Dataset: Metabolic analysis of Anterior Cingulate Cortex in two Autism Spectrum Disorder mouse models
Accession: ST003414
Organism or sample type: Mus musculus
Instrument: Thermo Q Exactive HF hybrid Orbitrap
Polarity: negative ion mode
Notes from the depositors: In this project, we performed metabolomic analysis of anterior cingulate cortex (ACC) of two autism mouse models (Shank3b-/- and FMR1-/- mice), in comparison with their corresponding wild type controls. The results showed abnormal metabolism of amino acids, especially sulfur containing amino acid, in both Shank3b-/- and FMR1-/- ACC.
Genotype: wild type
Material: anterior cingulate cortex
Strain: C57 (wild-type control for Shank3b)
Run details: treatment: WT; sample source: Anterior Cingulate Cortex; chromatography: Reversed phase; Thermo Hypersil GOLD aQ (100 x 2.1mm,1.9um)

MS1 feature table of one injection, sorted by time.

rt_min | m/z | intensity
1.14 | 344.0398 | 7.1e5
1.14 | 327.9384 | 7.1e5
1.14 | 423.0236 | 5.5e5
1.14 | 326.9799 | 5.4e5
1.14 | 434.0718 | 5.2e5
1.14 | 377.0145 | 4.6e5
1.14 | 344.9172 | 3.8e5
1.14 | 310.9257 | 3.8e5
1.14 | 362.9990 | 3.7e5
1.14 | 207.0151 | 3.5e5
1.14 | 519.0536 | 3.3e5
1.14 | 425.9163 | 2.5e5
1.14 | 368.0239 | 2.4e5
1.14 | 393.9932 | 2.3e5
1.14 | 180.9007 | 2.2e5
1.14 | 200.9867 | 2.0e5
1.14 | 179.8924 | 1.9e5
1.14 | 173.2399 | 1.8e5
1.14 | 346.9128 | 1.6e5
1.15 | 285.9277 | 1.1e6
1.15 | 299.9433 | 1.0e6
1.15 | 266.9684 | 9.6e5
1.15 | 384.9027 | 9.2e5
1.15 | 335.0041 | 9.0e5
1.15 | 599.0990 | 8.7e5
1.15 | 378.0130 | 8.6e5
1.15 | 262.9851 | 8.2e5
1.15 | 212.9110 | 7.5e5
1.15 | 371.0717 | 7.4e5
1.15 | 326.9906 | 6.9e5
1.15 | 197.8955 | 6.1e5
1.15 | 358.9486 | 5.4e5
1.15 | 271.1055 | 4.9e5
1.15 | 429.0220 | 4.9e5
1.15 | 350.0170 | 4.6e5
1.15 | 287.9225 | 4.6e5
1.15 | 112.0409 | 4.1e5
1.15 | 175.0384 | 4.1e5
1.15 | 241.0603 | 3.9e5
1.15 | 132.9863 | 3.7e5
